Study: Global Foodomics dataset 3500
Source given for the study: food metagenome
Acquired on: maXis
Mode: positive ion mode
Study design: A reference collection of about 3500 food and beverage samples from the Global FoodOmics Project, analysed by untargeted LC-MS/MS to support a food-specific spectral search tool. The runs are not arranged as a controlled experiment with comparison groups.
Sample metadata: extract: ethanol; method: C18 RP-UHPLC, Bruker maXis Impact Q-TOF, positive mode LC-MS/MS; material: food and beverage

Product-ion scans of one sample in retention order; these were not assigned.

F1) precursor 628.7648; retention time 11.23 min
(95.0896,4)
(159.1201,5)
(347.1996,4)
(389.2446,4)
(409.2715,4)
(467.8029,4)
(474.3129,19)
(530.3809,26)
(531.3776,6)
(586.4380,23)
(587.4433,5)
(588.4710,4)
(625.3013,6)
(625.3939,5)
(628.7592,100)

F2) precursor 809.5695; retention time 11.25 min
(93.0708,1)
(107.0881,1)
(120.9672,4)
(125.0015,1)
(131.0821,1)
(147.1188,1)
(164.0087,10)
(184.0732,19)
(185.0753,4)
(186.0805,1)
(487.2278,1)
(623.5059,8)
(624.5024,4)
(625.5145,2)
(649.5188,7)
(650.5287,1)
(669.5547,1)
(671.4073,1)
(671.5029,24)
(672.5045,7)
(673.5064,1)
(689.5074,2)
(769.4799,13)
(770.4859,4)
(771.4800,1)
(805.5623,1)
(806.5627,1)
(806.6075,1)
(807.4560,1)
(807.5461,1)
(809.5700,100)

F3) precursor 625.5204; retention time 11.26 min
(393.9690,3)
(475.9961,3)
(477.9919,5)
(540.0075,13)
(541.0070,2)
(558.0166,5)
(622.0301,100)
(623.0331,25)
(623.3815,7)

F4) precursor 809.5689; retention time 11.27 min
(120.9671,1)
(164.0081,3)
(184.0739,5)
(185.0752,1)
(487.2173,1)
(623.5034,2)
(624.5090,1)
(649.5229,2)
(650.5221,1)
(671.5017,6)
(672.5065,2)
(769.4797,3)
(770.4807,1)
(809.5710,100)

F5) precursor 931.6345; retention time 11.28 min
(87.0456,1)
(99.0803,1)
(157.1025,3)
(175.1326,2)
(206.1369,1)
(417.2396,2)
(475.2872,1)
(476.3037,2)
(533.3335,4)
(591.3697,2)
(649.4014,2)
(707.4615,3)
(765.5073,1)
(823.5566,2)
(881.5864,2)
(928.1489,2)
(928.6389,2)
(929.1573,2)
(931.6337,100)

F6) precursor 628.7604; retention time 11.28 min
(585.5364,4)
(625.3047,7)
(625.3758,5)
(626.3141,5)
(628.7580,100)

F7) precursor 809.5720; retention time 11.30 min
(120.9673,1)
(164.0096,5)
(184.0748,4)
(185.0771,1)
(459.2443,1)
(487.2192,1)
(623.5040,2)
(624.5106,1)
(649.5221,3)
(650.5316,1)
(671.5042,7)
(672.5082,2)
(769.4817,4)
(770.4852,1)
(809.5710,100)

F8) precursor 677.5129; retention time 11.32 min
(184.0757,5)
(257.2256,1)
(290.2510,1)
(611.4631,2)
(675.4888,1)
(677.5137,100)

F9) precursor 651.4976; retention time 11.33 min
(648.1048,12)
(648.4385,16)
(648.7859,9)
(649.1164,4)
(649.4084,3)
(649.4808,11)
(651.4991,100)

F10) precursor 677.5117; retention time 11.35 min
(184.0746,14)
(675.4974,6)
(677.5116,100)

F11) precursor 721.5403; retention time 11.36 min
(359.2645,2)
(719.5145,4)
(721.5414,100)

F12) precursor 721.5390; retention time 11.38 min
(452.3618,5)
(719.5325,4)
(721.5379,100)

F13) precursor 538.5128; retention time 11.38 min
(85.0299,3)
(252.2677,14)
(264.2691,100)
(265.2721,19)
(266.2824,4)
(282.2809,24)
(283.2796,2)
(520.5170,5)
(535.3234,7)
(536.3282,6)

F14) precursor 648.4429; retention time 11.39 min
(496.3367,4)
(648.4406,100)

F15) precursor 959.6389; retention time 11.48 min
(117.0928,2)
(157.1227,3)
(175.1313,2)
(215.1410,2)
(417.2449,5)
(448.2939,1)
(475.2895,2)
(533.3327,3)
(591.3737,3)
(621.4232,2)
(649.4109,2)
(707.4521,2)
(765.4821,2)
(853.5911,1)
(881.5698,2)
(957.1653,3)
(957.6640,2)
(959.6398,100)

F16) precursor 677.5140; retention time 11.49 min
(101.0738,1)
(184.0744,1)
(613.4824,1)
(675.4514,1)
(675.4988,1)
(677.5132,100)

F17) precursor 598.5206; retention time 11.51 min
(595.3763,7)
(598.5169,100)

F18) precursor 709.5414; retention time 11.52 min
(333.2760,2)
(707.4334,1)
(707.4860,1)
(709.5402,100)

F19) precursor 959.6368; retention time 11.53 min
(87.0431,2)
(475.2883,2)
(533.3286,3)
(591.3754,2)
(649.4155,4)
(707.4418,2)
(823.5494,2)
(824.5706,2)
(957.1703,3)
(957.6697,4)
(959.6411,100)

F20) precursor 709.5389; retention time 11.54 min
(184.0735,1)
(639.4999,1)
(709.5398,100)

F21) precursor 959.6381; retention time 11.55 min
(157.1249,4)
(533.3398,4)
(707.4620,3)
(766.5046,3)
(957.1561,5)
(959.6379,100)

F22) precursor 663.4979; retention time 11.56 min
(661.5192,4)
(663.4981,100)

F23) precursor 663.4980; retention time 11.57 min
(663.4962,100)

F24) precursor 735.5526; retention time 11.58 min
(663.4986,3)
(664.4953,11)
(665.5148,3)
(735.5540,100)

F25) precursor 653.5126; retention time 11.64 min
(274.2546,3)
(650.5234,1)
(651.4990,2)
(653.5135,100)

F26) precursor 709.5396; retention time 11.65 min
(709.5395,100)

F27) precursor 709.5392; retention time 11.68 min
(639.4949,1)
(640.4919,1)
(709.5389,100)

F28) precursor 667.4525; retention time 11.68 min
(339.2925,3)
(409.2712,2)
(438.2913,2)
(447.2979,2)
(651.4315,4)
(651.7650,2)
(652.1080,2)
(664.4781,2)
(667.4518,100)

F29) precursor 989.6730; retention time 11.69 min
(475.2979,2)
(533.3257,2)
(765.5008,2)
(824.5428,2)
(881.5786,2)
(986.1839,2)
(986.6939,2)
(987.1833,3)
(989.6744,100)

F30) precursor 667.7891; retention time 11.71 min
(313.2039,1)
(340.2903,1)
(380.2464,1)
(389.2511,1)
(409.2703,1)
(438.7938,1)
(447.2979,1)
(452.2804,1)
(467.2935,1)
(475.2935,1)
(496.3250,1)
(539.3487,1)
(563.3688,1)
(601.4825,2)
(622.4180,1)
(651.4376,2)
(651.7787,1)
(652.1099,1)
(665.5121,4)
(667.7889,100)

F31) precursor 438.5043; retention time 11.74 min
(214.2175,6)
(436.4867,8)
(438.5014,100)

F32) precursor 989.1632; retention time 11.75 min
(475.2899,3)
(765.4984,3)
(986.1794,3)
(989.1632,100)

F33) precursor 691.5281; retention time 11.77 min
(627.5003,3)
(667.4445,4)
(667.7896,7)
(668.1283,6)
(688.4503,4)
(689.4670,3)
(691.5300,100)

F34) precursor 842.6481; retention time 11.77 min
(164.0119,1)
(414.3690,1)
(698.5223,1)
(796.5048,1)
(839.4839,1)
(839.5477,1)
(842.6498,100)

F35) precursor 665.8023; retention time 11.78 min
(117.0904,10)
(389.2504,10)
(439.2071,13)
(440.2055,16)
(447.2794,10)
(467.3084,10)
(495.2660,100)
(496.2681,19)
(525.8494,10)
(551.3292,86)
(552.3355,13)
(601.4869,12)
(607.3954,52)
(608.3940,34)
(651.4371,10)
(651.7686,9)
(663.4626,26)

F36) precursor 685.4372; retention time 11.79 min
(685.4377,100)

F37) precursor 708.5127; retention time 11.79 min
(439.2049,6)
(440.2044,2)
(495.2655,50)
(496.2732,18)
(497.2747,4)
(551.3304,71)
(552.3349,31)
(553.3380,7)
(607.3932,100)
(608.3958,38)
(609.3946,7)
(639.4932,6)
(663.4553,92)
(664.4592,41)
(665.4588,11)
(705.5499,8)
(706.4703,2)
(706.5512,4)
(708.5103,22)

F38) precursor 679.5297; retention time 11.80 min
(184.0745,1)
(439.2039,2)
(495.2674,13)
(496.2728,3)
(497.2756,1)
(551.3297,13)
(552.3296,4)
(553.3394,1)
(607.3181,1)
(607.3926,15)
(608.3937,5)
(609.3958,1)
(663.4546,9)
(664.4577,5)
(665.4643,1)
(676.7822,1)
(677.1215,1)
(677.4200,3)
(679.5286,100)

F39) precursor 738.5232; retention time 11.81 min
(76.0773,100)
(184.0731,8)
(495.2684,18)
(551.3297,33)
(552.3341,17)
(607.3932,24)
(608.3988,15)
(663.4565,21)
(664.4548,20)
(665.4773,5)
(667.5156,4)
(679.5312,6)
(735.4482,21)
(735.5555,13)
(736.4552,13)
(736.5678,5)

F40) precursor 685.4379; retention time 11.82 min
(685.4374,100)
